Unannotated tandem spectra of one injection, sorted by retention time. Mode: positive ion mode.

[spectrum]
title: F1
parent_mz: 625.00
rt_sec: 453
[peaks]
149.0241(425)
207.0660(665)
265.1080(560)
268.2639(386)
300.2691(600)
399.2000(423)
465.2823(412)
509.3075(999)
569.1989(445)
609.1582(855)

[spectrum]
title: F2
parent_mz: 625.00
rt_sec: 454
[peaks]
149.0238(500)
207.0656(732)
265.1074(596)
268.2642(431)
300.2695(606)
399.1995(678)
465.2821(583)
509.3084(669)
569.1995(602)
609.1589(999)

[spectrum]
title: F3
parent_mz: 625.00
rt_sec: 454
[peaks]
149.0238(501)
207.0658(668)
265.1076(628)
300.2689(512)
333.1048(522)
339.1219(720)
399.1992(814)
465.2817(509)
569.2000(604)
609.1582(999)

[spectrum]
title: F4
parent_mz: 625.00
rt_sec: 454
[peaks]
149.0239(424)
207.0659(639)
265.1080(613)
300.2690(542)
333.1053(759)
339.1221(950)
399.1999(897)
413.1244(387)
569.1997(487)
609.1584(999)

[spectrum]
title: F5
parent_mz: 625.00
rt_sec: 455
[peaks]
149.0237(410)
207.0661(604)
236.1440(459)
265.1077(608)
279.0943(368)
300.2694(611)
333.1048(732)
339.1214(964)
399.1995(775)
609.1589(999)

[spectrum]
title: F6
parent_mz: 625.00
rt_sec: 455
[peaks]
149.0241(424)
201.0479(415)
207.0654(636)
236.1432(610)
265.1077(591)
300.2696(690)
333.1043(634)
339.1221(859)
399.1998(492)
609.1586(999)

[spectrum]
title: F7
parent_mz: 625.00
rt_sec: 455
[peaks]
207.0657(588)
236.1438(759)
265.1078(595)
300.2694(732)
312.2690(430)
333.1043(486)
339.1223(654)
405.2613(460)
437.3421(423)
609.1592(999)

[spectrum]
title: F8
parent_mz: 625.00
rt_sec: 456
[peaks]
149.0244(439)
207.0656(654)
236.1438(830)
265.1077(661)
279.0946(417)
300.2689(811)
312.2697(533)
339.1212(479)
405.2608(431)
609.1582(999)

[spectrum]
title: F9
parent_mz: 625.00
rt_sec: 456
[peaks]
149.0237(467)
201.0470(452)
207.0657(727)
236.1437(745)
256.2070(518)
265.1077(613)
279.0945(530)
300.2689(757)
312.2690(579)
609.1585(999)

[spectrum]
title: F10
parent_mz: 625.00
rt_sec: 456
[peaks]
207.0655(839)
236.1439(691)
256.2064(710)
265.1076(816)
300.2690(835)
312.2693(745)
409.1839(561)
439.3566(919)
479.2973(662)
609.1573(999)

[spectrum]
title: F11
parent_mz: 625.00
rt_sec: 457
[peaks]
207.0663(166)
265.1075(171)
312.2687(155)
421.3466(370)
439.3574(999)
440.3614(322)
479.2977(195)
490.2321(180)
597.3781(324)
609.1580(202)

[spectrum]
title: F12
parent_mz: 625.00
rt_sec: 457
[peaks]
421.3470(366)
422.3503(115)
439.3575(999)
440.3611(318)
457.3683(70)
490.2325(122)
597.3786(314)
598.3821(121)
609.1589(66)
615.3896(140)

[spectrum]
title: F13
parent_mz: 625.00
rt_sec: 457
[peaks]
421.3462(590)
422.3498(187)
439.3568(999)
440.3601(278)
457.3671(111)
490.2318(100)
597.3778(497)
598.3817(190)
603.4249(93)
615.3885(221)

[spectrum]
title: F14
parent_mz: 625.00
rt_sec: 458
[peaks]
421.3468(449)
422.3500(139)
439.3574(999)
440.3604(290)
457.3679(87)
597.3787(383)
598.3823(145)
603.4258(72)
615.3892(170)
616.3924(63)

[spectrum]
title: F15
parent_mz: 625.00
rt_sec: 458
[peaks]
421.3468(394)
422.3504(121)
439.3569(999)
440.3605(298)
457.3684(79)
597.3787(334)
598.3824(127)
603.4259(63)
615.3892(149)
616.3927(54)

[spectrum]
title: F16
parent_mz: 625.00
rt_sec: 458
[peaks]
421.3466(316)
422.3498(99)
439.3573(999)
440.3603(322)
457.3680(64)
597.3786(281)
598.3820(105)
603.4259(51)
615.3892(125)
616.3928(46)

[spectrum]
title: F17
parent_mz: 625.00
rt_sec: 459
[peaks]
421.3471(291)
422.3503(87)
439.3568(999)
440.3622(292)
441.3656(43)
457.3679(57)
597.3788(244)
598.3826(93)
603.4262(47)
615.3896(111)

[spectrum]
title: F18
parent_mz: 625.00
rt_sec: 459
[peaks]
421.3468(387)
422.3499(119)
439.3576(999)
440.3606(328)
457.3678(75)
490.2319(74)
597.3788(331)
598.3825(126)
603.4254(62)
615.3895(150)

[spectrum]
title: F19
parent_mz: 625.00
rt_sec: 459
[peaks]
421.3468(374)
422.3497(112)
439.3572(999)
440.3606(310)
457.3674(72)
490.2320(118)
597.3785(323)
598.3813(115)
611.1737(67)
615.3888(146)

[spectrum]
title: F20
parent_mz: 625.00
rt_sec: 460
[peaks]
207.0659(108)
265.1075(113)
421.3466(355)
425.1790(137)
439.3570(999)
440.3606(303)
490.2315(165)
597.3784(320)
598.3823(116)
615.3892(153)

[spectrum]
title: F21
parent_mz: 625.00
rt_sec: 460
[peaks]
207.0656(270)
265.1073(235)
300.2691(251)
397.1850(232)
399.1992(310)
421.3468(391)
425.1788(528)
439.3576(999)
440.3614(293)
597.3787(335)

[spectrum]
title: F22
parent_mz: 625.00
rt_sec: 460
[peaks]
207.0657(358)
222.1279(260)
265.1076(315)
268.2068(295)
300.2697(251)
397.1839(305)
399.1995(999)
413.1234(280)
425.1792(900)
439.3569(520)

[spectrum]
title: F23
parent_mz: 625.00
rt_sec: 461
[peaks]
207.0654(140)
222.1279(118)
265.1077(129)
268.2065(124)
300.2693(112)
397.1844(152)
399.1993(999)
400.2032(188)
413.1237(129)
425.1783(416)

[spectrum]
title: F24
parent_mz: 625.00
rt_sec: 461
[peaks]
207.0653(79)
222.1282(63)
265.1082(62)
268.2062(60)
343.1369(71)
397.1846(82)
399.1996(999)
400.2029(187)
413.1242(63)
425.1790(178)

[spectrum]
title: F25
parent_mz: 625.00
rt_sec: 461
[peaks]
129.0188(48)
207.0655(50)
283.1159(58)
329.1363(119)
343.1369(76)
358.2357(43)
397.1838(48)
399.1993(999)
400.2027(193)
425.1786(67)

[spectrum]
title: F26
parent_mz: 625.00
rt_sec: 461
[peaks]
105.0339(60)
129.0188(55)
283.1158(65)
329.1364(242)
330.1403(44)
343.1364(80)
358.2359(45)
399.1996(999)
399.4014(41)
400.2027(216)

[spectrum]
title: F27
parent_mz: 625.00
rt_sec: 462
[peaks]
105.0340(90)
129.0186(54)
283.1157(59)
329.1364(352)
330.1400(67)
343.1364(78)
399.1993(999)
400.2043(175)

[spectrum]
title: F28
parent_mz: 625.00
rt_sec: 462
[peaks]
105.0339(128)
129.0186(49)
283.1159(53)
329.1369(437)
330.1399(93)
343.1365(86)
399.1989(999)
400.2029(174)

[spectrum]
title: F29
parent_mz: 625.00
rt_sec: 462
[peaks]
105.0338(151)
129.0187(40)
283.1158(43)
329.1373(457)
330.1397(113)
343.1370(82)
399.1992(999)
400.2036(155)

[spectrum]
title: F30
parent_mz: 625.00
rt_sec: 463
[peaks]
77.0389(50)
105.0339(187)
141.0702(52)
154.0773(44)
169.1015(43)
329.1364(602)
330.1407(97)
343.1367(82)
399.1993(999)
400.2025(195)

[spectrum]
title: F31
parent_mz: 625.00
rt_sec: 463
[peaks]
77.0391(88)
105.0340(332)
141.0703(96)
154.0775(85)
329.1377(854)
330.1399(236)
343.1367(120)
398.2419(84)
399.2002(999)
400.2029(224)

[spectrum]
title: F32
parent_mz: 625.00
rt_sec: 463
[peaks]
77.0391(69)
105.0340(253)
141.0703(79)
154.0776(70)
329.1368(999)
330.1394(174)
343.1369(80)
398.2419(100)
399.2002(737)
400.2034(160)

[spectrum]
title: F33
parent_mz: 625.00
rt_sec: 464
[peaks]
77.0390(80)
105.0340(296)
141.0701(95)
154.0775(85)
329.1375(791)
330.1402(205)
343.1367(91)
398.2418(153)
399.2001(999)
400.2030(225)

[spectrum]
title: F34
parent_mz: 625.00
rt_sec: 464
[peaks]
105.0337(182)
141.0702(62)
154.0774(55)
169.1015(50)
329.1368(519)
330.1394(117)
343.1365(68)
398.2419(108)
399.1992(999)
400.2020(153)

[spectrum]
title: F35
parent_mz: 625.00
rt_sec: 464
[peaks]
105.0340(113)
139.0028(41)
329.1366(346)
330.1396(68)
343.1366(62)
398.2417(66)
399.1994(999)
400.2031(194)

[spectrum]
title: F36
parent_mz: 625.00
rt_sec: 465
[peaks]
105.0341(58)
329.1365(193)
343.1368(49)
399.1993(999)
400.2040(157)

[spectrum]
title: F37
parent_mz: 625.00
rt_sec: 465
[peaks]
329.1366(112)
343.1366(45)
399.1996(999)
400.2035(194)

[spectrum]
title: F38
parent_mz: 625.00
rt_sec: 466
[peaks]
207.0656(44)
219.1748(61)
302.3043(81)
327.1418(155)
329.1368(42)
343.1372(44)
399.1992(999)
400.2026(188)
425.1788(94)
569.1991(105)

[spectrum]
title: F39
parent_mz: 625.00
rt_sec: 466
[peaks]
207.0658(63)
219.1747(99)
265.1081(51)
300.2687(49)
302.3052(193)
327.1418(273)
399.1992(999)
400.2026(188)
425.1786(131)
569.2001(138)

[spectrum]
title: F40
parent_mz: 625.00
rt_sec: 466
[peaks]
207.0658(81)
219.1746(111)
265.1073(74)
302.3051(314)
327.1416(389)
399.1989(999)
400.2028(186)
425.1779(139)
439.3573(82)
569.1992(151)

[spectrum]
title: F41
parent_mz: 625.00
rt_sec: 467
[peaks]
207.0658(108)
265.1078(113)
302.3055(341)
327.1418(483)
329.1369(186)
399.1992(999)
400.2029(184)
425.1785(121)
439.3574(250)
569.2003(162)

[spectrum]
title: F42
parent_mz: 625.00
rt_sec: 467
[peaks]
207.0660(157)
265.1077(171)
302.3054(292)
327.1420(580)
329.1370(510)
399.1993(999)
400.2029(189)
421.3464(191)
439.3573(500)
569.2007(173)

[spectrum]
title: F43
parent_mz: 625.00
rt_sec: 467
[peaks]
105.0336(188)
207.0658(174)
265.1076(188)
302.3049(168)
327.1416(547)
329.1364(999)
330.1395(176)
399.1991(870)
421.3471(221)
439.3573(552)

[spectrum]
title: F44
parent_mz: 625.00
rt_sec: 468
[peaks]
105.0337(175)
155.0857(172)
207.0655(110)
265.1075(138)
327.1414(375)
329.1361(999)
330.1395(176)
399.1990(534)
421.3465(123)
439.3569(311)

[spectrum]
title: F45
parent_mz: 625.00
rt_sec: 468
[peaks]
105.0338(174)
129.0700(99)
155.0857(171)
265.1077(114)
327.1415(286)
329.1364(999)
330.1402(180)
399.1992(457)
439.3568(158)
569.1978(98)

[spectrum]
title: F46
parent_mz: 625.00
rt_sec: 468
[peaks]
105.0340(187)
129.0698(97)
155.0857(172)
265.1081(133)
327.1418(250)
329.1367(999)
330.1402(178)
399.1994(420)
569.1968(118)
609.1586(96)

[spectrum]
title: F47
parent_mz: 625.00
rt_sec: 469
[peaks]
105.0341(183)
155.0857(171)
265.1076(171)
268.2640(148)
327.1421(243)
329.1366(999)
330.1398(174)
399.1994(421)
569.1966(139)
609.1583(126)

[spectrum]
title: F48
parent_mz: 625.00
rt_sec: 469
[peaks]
105.0337(180)
155.0858(170)
265.1079(255)
268.2642(295)
327.1422(223)
329.1366(999)
330.1400(177)
399.1993(443)
425.1792(231)
569.1971(199)

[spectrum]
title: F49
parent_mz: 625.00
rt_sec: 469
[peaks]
207.0651(292)
215.0920(294)
265.1077(481)
268.2644(541)
289.1150(314)
324.3633(310)
329.1366(999)
399.1995(543)
425.1785(486)
569.1979(331)

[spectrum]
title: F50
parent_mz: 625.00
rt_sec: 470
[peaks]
207.0659(636)
215.0916(618)
265.1076(969)
268.2641(899)
289.1148(659)
324.3629(659)
329.1367(999)
399.1996(717)
425.1786(865)
569.1968(584)

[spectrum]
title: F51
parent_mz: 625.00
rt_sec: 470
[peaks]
207.0656(614)
215.0917(640)
265.1072(999)
268.2637(669)
289.1153(718)
324.3627(608)
399.1989(732)
425.1784(705)
453.1161(569)
609.1581(596)

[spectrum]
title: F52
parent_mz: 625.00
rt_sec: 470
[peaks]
149.0235(473)
207.0656(645)
215.0917(631)
265.1076(999)
289.1158(709)
324.3629(607)
399.1991(952)
453.1163(517)
569.1955(497)
609.1583(696)

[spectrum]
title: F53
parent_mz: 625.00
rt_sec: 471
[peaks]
207.0656(470)
215.0920(441)
265.1075(683)
289.1154(454)
324.3631(363)
329.1370(385)
399.1996(999)
569.1961(370)
573.1752(376)
609.1592(581)

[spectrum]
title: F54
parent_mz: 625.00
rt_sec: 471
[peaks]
149.0238(254)
207.0656(349)
215.0919(303)
265.1076(473)
289.1150(283)
329.1364(555)
399.1992(999)
569.1963(293)
573.1736(269)
609.1589(492)

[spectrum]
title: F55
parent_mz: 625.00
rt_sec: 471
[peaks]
149.0238(210)
155.0859(206)
207.0653(276)
265.1077(320)
289.1149(200)
329.1365(806)
399.1992(999)
569.1968(248)
573.1738(209)
609.1586(423)

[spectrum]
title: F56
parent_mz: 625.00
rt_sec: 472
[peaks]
155.0857(227)
207.0659(225)
265.1073(231)
329.1363(984)
330.1400(170)
399.1991(999)
400.2026(182)
569.1974(211)
573.1735(156)
609.1583(340)

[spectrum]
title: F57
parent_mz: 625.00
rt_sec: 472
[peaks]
155.0860(204)
159.0441(138)
207.0656(155)
265.1075(141)
329.1364(854)
330.1403(152)
399.1992(999)
400.2029(180)
569.1968(137)
609.1581(263)

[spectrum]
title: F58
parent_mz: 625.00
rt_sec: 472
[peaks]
155.0855(126)
159.0441(92)
207.0659(96)
265.1078(82)
329.1366(567)
330.1400(97)
399.1993(999)
400.2029(184)
569.1969(102)
609.1581(182)

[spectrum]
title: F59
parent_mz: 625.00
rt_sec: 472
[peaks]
155.0860(77)
159.0441(53)
207.0656(71)
327.1425(75)
329.1367(310)
330.1405(55)
399.1996(999)
400.2030(190)
569.1979(75)
609.1586(139)

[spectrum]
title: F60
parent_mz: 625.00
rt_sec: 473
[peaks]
139.0031(49)
207.0654(64)
265.1078(43)
327.1420(70)
329.1366(180)
399.1997(999)
400.2033(191)
409.1840(65)
569.1979(75)
609.1585(135)

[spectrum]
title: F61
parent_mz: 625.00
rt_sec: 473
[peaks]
139.0030(48)
207.0656(72)
327.1419(69)
329.1370(104)
399.1994(999)
400.2029(190)
409.1830(147)
569.1981(94)
609.1585(160)
610.1619(45)

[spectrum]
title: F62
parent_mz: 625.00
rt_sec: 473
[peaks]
207.0656(89)
327.1419(65)
399.1992(999)
400.2028(191)
401.1775(71)
409.1832(342)
410.1867(67)
569.1987(141)
609.1583(223)
610.1617(67)

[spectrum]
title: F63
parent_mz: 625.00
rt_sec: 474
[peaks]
207.0658(128)
265.1073(81)
399.1994(999)
400.2031(184)
401.1754(148)
409.1830(769)
410.1866(155)
569.1995(236)
609.1582(357)
610.1623(100)

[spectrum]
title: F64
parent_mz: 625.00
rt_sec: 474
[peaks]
207.0653(149)
265.1078(103)
399.1991(580)
400.2036(108)
401.1742(169)
409.1831(999)
410.1864(197)
569.1994(293)
609.1581(373)
610.1620(109)

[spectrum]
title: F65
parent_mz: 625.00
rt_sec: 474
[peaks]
207.0657(151)
265.1075(102)
399.1997(283)
401.1742(139)
409.1830(999)
410.1867(203)
563.3771(114)
569.2000(357)
609.1586(370)
610.1616(111)

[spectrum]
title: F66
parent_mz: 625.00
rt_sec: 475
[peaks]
207.0658(192)
265.1081(134)
399.1992(142)
409.1830(999)
410.1862(194)
563.3765(184)
569.1998(464)
570.2034(135)
609.1578(430)
610.1616(123)

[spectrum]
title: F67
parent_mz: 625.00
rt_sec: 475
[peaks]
149.0241(169)
207.0656(271)
265.1078(186)
409.1831(999)
410.1871(195)
563.3774(323)
569.1995(695)
570.2035(181)
609.1583(590)
610.1624(155)

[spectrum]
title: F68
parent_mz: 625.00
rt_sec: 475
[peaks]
149.0238(194)
207.0660(327)
265.1081(213)
409.1834(999)
410.1870(184)
563.3766(445)
569.1996(779)
570.2035(214)
609.1584(650)
610.1622(188)

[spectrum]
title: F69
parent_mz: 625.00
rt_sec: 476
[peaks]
149.0238(145)
207.0660(230)
242.1546(154)
265.1078(160)
409.1835(999)
410.1873(199)
563.3766(428)
569.2000(539)
570.2026(156)
609.1579(478)

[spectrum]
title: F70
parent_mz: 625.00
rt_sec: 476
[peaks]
149.0240(90)
203.1069(97)
207.0661(133)
242.1545(172)
265.1081(101)
409.1836(999)
410.1873(200)
563.3770(298)
569.1999(293)
609.1586(251)

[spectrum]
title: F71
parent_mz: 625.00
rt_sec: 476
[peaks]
203.1069(92)
207.0660(85)
242.1551(155)
265.1081(64)
409.1839(999)
410.1878(200)
563.3770(236)
564.3804(65)
569.2003(172)
609.1589(136)

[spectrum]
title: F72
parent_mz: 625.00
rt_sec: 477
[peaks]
84.9601(103)
203.1071(93)
207.0663(58)
242.1549(145)
263.1295(68)
409.1849(999)
410.1884(196)
563.3790(201)
569.2018(116)
609.1608(67)

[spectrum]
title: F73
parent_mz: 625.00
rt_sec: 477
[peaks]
203.1072(94)
207.0661(67)
242.1546(126)
263.1290(64)
409.1839(999)
410.1874(201)
411.1966(98)
563.3772(250)
564.3806(67)
569.2002(141)

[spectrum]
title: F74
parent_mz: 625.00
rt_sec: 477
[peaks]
203.1070(94)
207.0659(104)
242.1549(114)
401.1730(102)
409.1838(999)
410.1878(207)
411.1985(288)
563.3774(314)
569.1996(171)
601.1316(87)

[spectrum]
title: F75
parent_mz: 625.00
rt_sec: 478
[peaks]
149.0235(147)
207.0658(189)
401.1732(216)
409.1838(844)
410.1873(160)
411.1990(999)
412.2026(202)
563.3766(407)
569.1993(190)
601.1318(265)

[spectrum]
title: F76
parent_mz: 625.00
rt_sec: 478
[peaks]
149.0240(96)
205.1227(71)
207.0658(114)
229.0477(74)
401.1738(100)
409.1840(195)
411.1994(999)
412.2033(208)
563.3771(190)
601.1321(210)

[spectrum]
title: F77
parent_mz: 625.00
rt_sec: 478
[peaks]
149.0240(77)
205.1228(78)
207.0659(92)
265.1438(69)
409.1841(64)
411.1997(999)
412.2029(216)
563.3769(110)
601.1320(187)
602.1359(60)

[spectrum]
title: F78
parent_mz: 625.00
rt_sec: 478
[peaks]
149.0238(77)
177.1278(64)
205.1228(94)
207.0657(94)
265.1440(80)
411.1995(999)
412.2032(157)
563.3770(90)
601.1320(218)
602.1357(69)

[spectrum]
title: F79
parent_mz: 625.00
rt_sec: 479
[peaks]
149.0235(74)
177.1277(63)
205.1228(93)
207.0657(88)
265.1435(73)
411.1995(999)
412.2034(177)
563.3760(62)
601.1317(219)
602.1353(67)

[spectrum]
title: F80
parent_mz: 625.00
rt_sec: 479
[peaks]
149.0238(70)
205.1230(74)
207.0659(89)
229.0480(57)
265.1439(65)
399.1996(83)
411.1993(999)
412.2019(206)
601.1321(221)
602.1359(70)

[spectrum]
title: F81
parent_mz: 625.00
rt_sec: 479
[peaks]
149.0238(73)
205.1230(62)
207.0659(94)
229.0477(58)
265.1444(56)
399.1997(130)
411.1993(999)
412.2045(180)
601.1322(231)
602.1358(71)

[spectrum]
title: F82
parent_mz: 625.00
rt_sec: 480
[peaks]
149.0238(106)
205.1228(78)
207.0656(136)
229.0478(82)
399.1991(260)
411.1995(999)
412.2026(219)
437.1934(169)
601.1317(331)
602.1354(101)

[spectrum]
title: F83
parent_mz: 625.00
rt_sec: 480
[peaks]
119.0859(88)
149.0236(95)
207.0656(129)
399.1993(339)
409.1835(112)
411.1993(999)
412.2025(210)
437.1939(278)
601.1318(304)
602.1354(90)

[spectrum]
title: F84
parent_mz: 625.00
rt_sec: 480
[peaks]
119.0857(91)
149.0235(73)
207.0657(100)
399.1995(348)
409.1835(137)
411.1993(999)
412.2027(212)
437.1937(296)
438.1974(73)
601.1318(215)

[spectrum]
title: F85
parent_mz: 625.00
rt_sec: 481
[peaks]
119.0860(67)
205.1228(71)
207.0656(64)
399.1992(355)
400.2032(66)
409.1837(134)
411.1995(999)
412.2026(210)
437.1939(224)
601.1318(123)

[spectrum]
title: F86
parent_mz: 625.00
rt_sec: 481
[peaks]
177.1273(62)
205.1226(75)
265.1439(65)
399.1992(384)
400.2030(74)
409.1837(114)
411.1993(999)
412.2025(227)
437.1938(130)
601.1313(62)

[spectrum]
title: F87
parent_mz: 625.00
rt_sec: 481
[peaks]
177.1275(61)
205.1229(75)
265.1438(56)
399.1990(353)
400.2025(66)
409.1837(69)
411.1989(999)
412.2020(170)
413.2065(47)
437.1937(55)

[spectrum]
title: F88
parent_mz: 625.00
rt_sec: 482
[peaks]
177.1279(67)
205.1228(79)
265.1438(57)
399.1991(302)
400.2029(56)
409.1837(40)
411.1993(999)
412.2032(178)

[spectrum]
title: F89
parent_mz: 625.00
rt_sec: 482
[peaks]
177.1277(71)
205.1228(87)
265.1438(60)
399.1991(257)
400.2027(47)
411.1990(999)
412.2018(170)

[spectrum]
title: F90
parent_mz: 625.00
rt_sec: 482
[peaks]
177.1277(69)
205.1229(80)
265.1438(56)
399.1992(195)
411.1994(999)
412.2028(199)

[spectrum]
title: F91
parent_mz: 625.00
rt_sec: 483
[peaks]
177.1276(62)
205.1229(75)
265.1439(51)
399.1995(160)
411.1996(999)
412.2031(190)

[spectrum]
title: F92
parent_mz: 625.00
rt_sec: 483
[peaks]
177.1275(52)
205.1229(64)
265.1444(46)
399.1995(168)
411.1996(999)
412.2010(140)

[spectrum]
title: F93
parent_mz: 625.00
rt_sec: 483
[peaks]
177.1275(75)
205.1225(91)
265.1440(64)
268.2641(200)
327.1416(89)
399.1993(394)
400.2027(71)
411.1996(999)
411.4043(41)
412.2026(226)

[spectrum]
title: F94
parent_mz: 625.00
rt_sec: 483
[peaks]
205.1225(78)
268.2639(999)
269.2671(194)
327.1417(153)
399.1989(648)
400.2029(120)
411.1991(961)
412.2024(191)
451.3200(99)
473.3012(143)

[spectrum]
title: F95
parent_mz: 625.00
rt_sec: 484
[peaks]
206.0461(120)
268.2643(999)
269.2666(140)
327.1418(137)
399.1992(539)
400.2027(102)
411.1989(629)
412.2022(120)
451.3200(234)
473.3016(300)

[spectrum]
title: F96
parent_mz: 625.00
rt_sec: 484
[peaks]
206.0461(71)
268.2641(999)
269.2676(141)
399.1992(157)
411.1993(267)
412.2027(55)
451.3203(175)
452.3235(43)
473.3020(187)
474.3050(45)

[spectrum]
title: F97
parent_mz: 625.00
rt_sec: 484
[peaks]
206.0462(53)
268.2638(999)
269.2673(164)
399.1992(60)
411.1995(207)
412.2029(44)
451.3203(141)
473.3019(143)

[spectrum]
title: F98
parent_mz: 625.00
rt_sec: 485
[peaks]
206.0463(40)
268.2641(999)
269.2679(173)
411.1998(205)
412.2031(47)
451.3207(107)
473.3022(108)

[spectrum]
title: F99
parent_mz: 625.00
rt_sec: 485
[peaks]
268.2641(999)
269.2679(180)
411.1998(295)
412.2020(49)
451.3201(84)
473.3017(91)

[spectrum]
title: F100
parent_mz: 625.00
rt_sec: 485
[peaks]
268.2640(999)
269.2671(167)
411.1989(474)
412.2031(83)
451.3203(66)
473.3018(82)

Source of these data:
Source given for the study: cover crops
Method: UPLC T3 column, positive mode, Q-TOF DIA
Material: root exudate
Setting: hydroponic
Dataset: CoverCrop RootExudates LCMS/MS DIA
Keywords: cover crops, root exudates
